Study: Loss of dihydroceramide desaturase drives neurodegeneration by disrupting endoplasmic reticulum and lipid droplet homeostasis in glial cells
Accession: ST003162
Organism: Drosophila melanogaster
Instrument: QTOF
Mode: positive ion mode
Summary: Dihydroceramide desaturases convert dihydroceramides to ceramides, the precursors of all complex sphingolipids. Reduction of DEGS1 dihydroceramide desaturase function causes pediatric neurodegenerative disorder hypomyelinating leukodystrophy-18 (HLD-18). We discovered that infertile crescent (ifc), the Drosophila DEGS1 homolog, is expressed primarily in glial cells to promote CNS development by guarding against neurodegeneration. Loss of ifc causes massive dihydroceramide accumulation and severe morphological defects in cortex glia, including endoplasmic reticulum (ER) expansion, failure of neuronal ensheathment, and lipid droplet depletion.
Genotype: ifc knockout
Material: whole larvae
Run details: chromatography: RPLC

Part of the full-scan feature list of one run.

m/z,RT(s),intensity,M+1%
820.738,1290,5.5e3,-
806.723,1290,3.1e3,65
792.707,1292,1.5e3,-
777.671,1292,1.5e3,-
821.742,1292,2.8e3,-
762.660,1293,7.8e3,-
846.292,1293,2.5e3,85
846.754,1293,2.5e3,60
783.590,1294,3.8e3,-
832.739,1294,1.6e3,-
767.615,1294,6.9e3,57
698.629,1294,1.8e3,62
703.583,1294,1.7e3,55
763.662,1295,5.1e3,44
907.259,1295,1.9e3,89
784.593,1295,2.0e3,-
906.258,1295,1.6e3,-
729.600,1297,2.9e3,-
745.576,1297,1.7e3,51
724.645,1297,3.0e3,69
82.945,1298,1.5e3,-
730.602,1298,1.6e3,-
158.964,1299,1.5e3,-
123.091,1300,1.8e3,-
755.616,1302,1.6e3,-
226.213,1302,1.5e3,-
750.660,1307,1.9e3,68
123.089,1308,2.0e3,-
769.709,1311,1.4e3,-
796.738,1311,9.6e3,60
733.574,1311,8.4e3,48
753.671,1311,1.8e3,-
754.685,1311,1.6e3,49
782.723,1312,6.1e3,55
768.707,1312,2.4e3,-
794.723,1313,4.6e3,54
779.686,1313,3.5e3,-
780.699,1314,3.2e3,45
805.702,1316,2.8e3,-
820.738,1316,3.0e3,59
806.714,1317,2.6e3,42
834.754,1317,8.2e3,65
922.310,1318,2.5e3,-
874.785,1319,4.0e3,66
920.311,1319,2.5e3,-
921.311,1319,2.4e3,-
811.621,1320,5.0e3,63
860.770,1320,2.6e3,65
349.215,1322,2.0e3,-
817.709,1326,2.4e3,-
123.090,1326,1.9e3,-
726.661,1327,3.4e3,52
821.663,1327,2.7e3,-
816.707,1328,3.2e3,-
731.616,1328,2.7e3,72
837.636,1328,1.5e3,-
757.631,1330,4.2e3,51
752.676,1330,5.3e3,51
773.606,1330,2.5e3,44
822.666,1330,1.7e3,-
836.764,1330,1.6e3,-
778.692,1332,2.5e3,-
783.647,1333,1.9e3,59
205.069,1338,1.7e3,-
109.075,1338,1.4e3,-
995.330,1341,3.5e3,91
994.330,1341,3.2e3,-
230.064,1341,1.5e3,-
761.605,1343,7.0e3,65
870.739,1343,1.4e3,-
781.703,1343,2.0e3,-
495.441,1343,1.5e3,-
810.754,1344,8.4e3,60
796.736,1344,3.5e3,-
782.718,1344,2.1e3,53
853.795,1344,1.7e3,-
808.732,1345,5.0e3,47
807.718,1345,4.2e3,-
521.452,1345,1.9e3,-
856.624,1345,1.6e3,73
822.754,1346,7.6e3,68
123.090,1346,1.9e3,-
848.769,1346,8.0e3,54
834.747,1346,5.4e3,49
833.734,1347,4.4e3,-
882.639,1348,1.5e3,-
839.651,1349,9.1e3,59
888.801,1349,8.0e3,59
874.785,1349,3.2e3,61
860.761,1349,2.2e3,-
859.749,1350,2.4e3,-
846.740,1350,2.5e3,34
844.738,1352,6.5e3,79
849.694,1353,4.5e3,59
865.667,1353,2.0e3,82
928.832,1353,1.9e3,82
759.647,1357,2.4e3,57
364.234,1357,1.7e3,-
1068.348,1358,3.3e3,105
754.691,1358,4.0e3,59
